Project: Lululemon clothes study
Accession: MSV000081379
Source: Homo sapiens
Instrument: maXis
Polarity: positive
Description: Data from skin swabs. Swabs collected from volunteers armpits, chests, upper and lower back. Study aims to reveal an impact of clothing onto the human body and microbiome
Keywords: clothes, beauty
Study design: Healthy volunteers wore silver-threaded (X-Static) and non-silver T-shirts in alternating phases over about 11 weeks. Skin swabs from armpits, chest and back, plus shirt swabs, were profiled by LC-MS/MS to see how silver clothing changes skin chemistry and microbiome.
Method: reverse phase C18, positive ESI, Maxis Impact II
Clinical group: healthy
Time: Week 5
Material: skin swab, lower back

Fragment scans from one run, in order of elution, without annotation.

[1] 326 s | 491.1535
105.032 133; 149.061 268; 160.992 110; 249.046 59; 334.097 999; 335.099 170; 336.097 91; 389.090 110; 475.105 164; 476.113 91

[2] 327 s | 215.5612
105.033 999; 155.080 98; 160.994 111; 163.148 120; 174.969 128; 178.988 124; 179.106 132; 195.050 120; 197.008 414; 209.040 120

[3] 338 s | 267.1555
95.087 172; 121.095 134; 152.976 134; 159.091 134; 187.092 138; 189.160 129; 243.094 146; 251.167 164; 265.104 172; 267.157 999

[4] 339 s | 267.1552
107.090 182; 111.079 140; 135.084 161; 137.126 135; 140.080 161; 205.198 182; 227.084 151; 233.244 156; 235.082 156; 267.153 999

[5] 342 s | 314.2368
125.094 211; 149.062 312; 181.051 116; 213.044 153; 217.068 122; 222.890 164; 279.126 148; 295.034 132; 305.073 143; 314.238 999

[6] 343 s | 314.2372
113.054 256; 149.061 999; 150.065 225; 171.105 201; 207.167 325; 227.198 217; 267.226 178; 268.269 240; 272.158 217; 314.240 542

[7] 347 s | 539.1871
221.156 60; 255.096 60; 267.150 67; 269.203 58; 281.129 60; 343.197 72; 396.475 62; 496.326 60; 537.333 76; 539.187 999

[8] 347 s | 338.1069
276.871 628; 278.016 713; 284.260 771; 291.185 599; 293.937 657; 301.109 628; 303.235 599; 310.877 657; 318.184 628; 338.110 999

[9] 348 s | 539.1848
179.097 233; 211.142 178; 225.173 221; 311.247 178; 317.898 184; 372.812 165; 425.210 233; 434.214 215; 447.232 208; 539.191 999

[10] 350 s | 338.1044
167.043 631; 190.914 447; 193.155 526; 206.120 710; 233.120 526; 263.870 868; 267.190 473; 291.189 500; 316.841 421; 327.215 999

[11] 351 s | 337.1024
115.115 182; 189.113 157; 223.149 133; 286.097 187; 291.155 182; 299.095 128; 299.905 133; 308.852 128; 335.196 138; 337.104 999

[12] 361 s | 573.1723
109.065 94; 173.096 111; 197.089 98; 322.220 91; 323.218 140; 365.129 98; 465.693 91; 518.969 101; 528.746 140; 573.174 999

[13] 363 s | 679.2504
175.096 92; 193.050 90; 229.157 92; 319.208 111; 326.203 98; 335.195 92; 337.104 489; 365.137 999; 366.135 223; 372.143 103

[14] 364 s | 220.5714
105.032 999; 106.033 202; 179.001 289; 191.052 185; 196.990 277; 197.015 254; 209.059 231; 209.124 167; 215.024 624; 216.028 266

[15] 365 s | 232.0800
105.033 858; 160.991 304; 178.997 407; 197.011 777; 198.012 195; 209.061 342; 212.103 201; 215.026 999; 216.033 206; 221.071 195

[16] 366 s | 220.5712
104.937 223; 105.034 999; 106.035 216; 135.116 223; 179.004 189; 196.153 196; 209.064 324; 212.986 250; 215.023 385; 218.077 290

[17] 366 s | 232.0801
80.968 157; 105.010 299; 105.032 983; 163.074 364; 178.981 212; 197.012 576; 209.065 174; 215.023 999; 217.010 179; 218.070 168

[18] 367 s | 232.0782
105.033 999; 160.992 251; 163.077 372; 164.075 148; 178.996 269; 191.051 152; 197.014 358; 209.064 533; 215.021 614; 218.069 175

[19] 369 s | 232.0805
105.035 999; 160.990 456; 179.004 320; 189.037 216; 209.063 551; 209.167 280; 215.026 272; 218.073 240; 218.906 280; 219.080 232

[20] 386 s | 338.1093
112.988 568; 151.112 681; 165.125 454; 167.980 363; 235.011 590; 265.097 727; 282.085 545; 300.105 545; 308.914 613; 338.105 999

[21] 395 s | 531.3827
133.084 190; 233.065 161; 236.902 161; 267.134 230; 337.049 241; 396.728 172; 415.180 178; 471.335 212; 529.674 184; 531.386 999

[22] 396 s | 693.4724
165.079 109; 283.251 117; 313.280 113; 323.181 117; 463.735 113; 483.965 113; 510.937 135; 536.738 130; 629.676 143; 693.477 999

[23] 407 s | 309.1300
177.059 48; 199.081 140; 232.828 86; 255.905 86; 274.815 72; 292.928 120; 293.245 103; 306.913 44; 309.130 999

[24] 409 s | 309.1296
125.984 103; 218.874 71; 233.156 60; 275.235 110; 293.164 100; 293.205 82; 307.136 60; 307.213 121; 309.130 999

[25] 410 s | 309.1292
123.115 70; 203.071 54; 249.145 50; 254.877 92; 258.860 88; 264.870 59; 266.744 43; 288.906 59; 290.968 43; 309.132 999

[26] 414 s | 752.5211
196.979 136; 351.168 136; 385.167 136; 412.817 115; 420.888 120; 471.161 126; 665.327 126; 686.831 131; 727.966 158; 752.516 999

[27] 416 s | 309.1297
109.105 90; 135.073 116; 150.026 100; 159.021 87; 159.124 109; 258.867 58; 291.268 74; 306.059 64; 307.213 112; 309.132 999

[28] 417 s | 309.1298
135.103 73; 238.010 61; 248.957 55; 281.946 70; 293.106 70; 297.259 58; 300.886 64; 307.223 61; 309.132 999

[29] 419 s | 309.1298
110.103 62; 168.864 42; 182.046 51; 219.053 46; 230.874 53; 236.923 42; 287.138 71; 288.108 66; 309.129 999

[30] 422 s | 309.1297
167.125 138; 276.879 67; 290.883 115; 309.130 999

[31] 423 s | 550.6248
184.887 227; 269.133 227; 298.352 220; 299.351 303; 501.011 212; 537.010 303; 537.985 288; 548.358 598; 548.860 288; 550.629 999

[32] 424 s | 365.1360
89.057 254; 182.861 254; 193.086 263; 207.018 227; 300.885 318; 302.847 236; 348.788 227; 363.170 291; 363.250 191; 365.137 999

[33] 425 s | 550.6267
125.136 283; 298.337 283; 358.917 209; 402.980 224; 501.225 216; 537.006 209; 548.355 872; 548.857 574; 548.915 306; 550.627 999

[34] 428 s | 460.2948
89.059 535; 97.100 369; 133.083 357; 145.102 380; 167.112 416; 285.117 345; 333.194 392; 442.783 345; 452.220 333; 460.300 999

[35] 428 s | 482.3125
127.154 208; 133.068 208; 133.087 230; 351.803 208; 434.807 185; 471.815 191; 472.330 258; 479.808 213; 480.297 174; 482.310 999

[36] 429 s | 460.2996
175.114 143; 188.104 296; 210.114 194; 227.189 148; 291.229 143; 294.214 190; 333.180 143; 419.223 143; 449.316 148; 460.296 999

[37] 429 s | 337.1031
109.073 169; 113.130 229; 169.102 102; 169.159 108; 181.059 114; 311.186 102; 333.971 60; 335.186 229; 337.105 999

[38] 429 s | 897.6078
359.101 71; 508.302 87; 515.240 71; 518.890 79; 561.323 71; 661.316 73; 699.362 73; 710.879 76; 893.654 116; 897.608 999

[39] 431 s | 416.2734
89.057 464; 133.086 408; 239.141 253; 284.176 478; 285.275 295; 309.867 338; 380.145 380; 393.213 352; 413.777 295; 416.273 999

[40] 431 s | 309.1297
97.066 134; 163.112 67; 199.956 70; 206.957 73; 232.071 96; 256.086 73; 309.131 999

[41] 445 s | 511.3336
85.099 218; 97.100 253; 111.117 239; 115.109 197; 125.134 211; 255.131 218; 311.798 232; 370.389 204; 499.002 211; 511.332 999

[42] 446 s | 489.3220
133.087 220; 188.107 213; 217.157 177; 287.142 170; 289.164 213; 299.302 205; 373.219 255; 413.336 184; 478.352 205; 489.323 999

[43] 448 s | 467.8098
123.080 492; 135.091 449; 177.123 391; 210.093 376; 294.940 376; 352.215 492; 375.139 420; 391.258 521; 416.737 391; 467.817 999

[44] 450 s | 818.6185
133.081 145; 221.169 74; 305.244 83; 333.201 86; 432.954 74; 794.929 76; 795.564 74; 801.612 140; 809.567 83; 818.620 999

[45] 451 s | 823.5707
133.082 38; 239.158 34; 344.328 28; 393.013 31; 526.285 36; 559.349 39; 611.313 34; 761.492 32; 819.546 32; 823.576 999

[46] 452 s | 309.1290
162.911 65; 168.867 75; 229.998 72; 292.836 39; 307.268 124; 309.133 999

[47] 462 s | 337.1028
233.847 246; 247.147 198; 274.838 159; 308.858 135; 314.169 159; 335.257 119; 337.105 999

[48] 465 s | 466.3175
81.034 131; 101.100 146; 149.093 162; 173.155 141; 190.070 167; 233.168 136; 294.235 146; 449.383 125; 464.289 162; 466.319 999

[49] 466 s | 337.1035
155.810 126; 200.862 168; 258.874 203; 321.049 42; 337.103 999

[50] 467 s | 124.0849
83.051 159; 124.087 999

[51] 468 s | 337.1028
258.826 186; 296.831 169; 307.094 68; 308.877 220; 335.257 220; 337.107 999

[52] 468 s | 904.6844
97.096 430; 115.117 557; 159.141 291; 173.150 303; 209.113 468; 291.220 379; 366.213 392; 548.135 291; 871.478 291; 904.693 999

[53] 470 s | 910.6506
278.219 213; 286.950 262; 288.815 320; 400.741 223; 599.504 184; 601.690 291; 737.482 233; 752.587 184; 908.841 223; 910.649 999

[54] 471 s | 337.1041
158.960 196; 193.125 196; 222.860 154; 236.826 119; 315.870 161; 318.018 126; 319.060 189; 335.184 182; 337.108 999

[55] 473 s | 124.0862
96.073 227; 124.087 999

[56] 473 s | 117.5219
99.509 771; 109.515 999

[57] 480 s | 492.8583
81.032 659; 115.109 999; 117.090 579; 175.146 599; 185.877 579; 231.196 579; 273.197 639; 295.182 719; 331.206 739; 347.283 500

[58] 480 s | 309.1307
90.975 86; 111.121 145; 212.051 60; 290.887 60; 307.185 63; 307.296 56; 309.133 999

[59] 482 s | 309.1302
202.873 101; 218.868 110; 252.853 86; 258.863 58; 268.301 86; 291.039 149; 309.133 999

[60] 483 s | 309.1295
184.895 96; 203.878 91; 232.172 131; 258.861 50; 285.902 106; 309.131 999
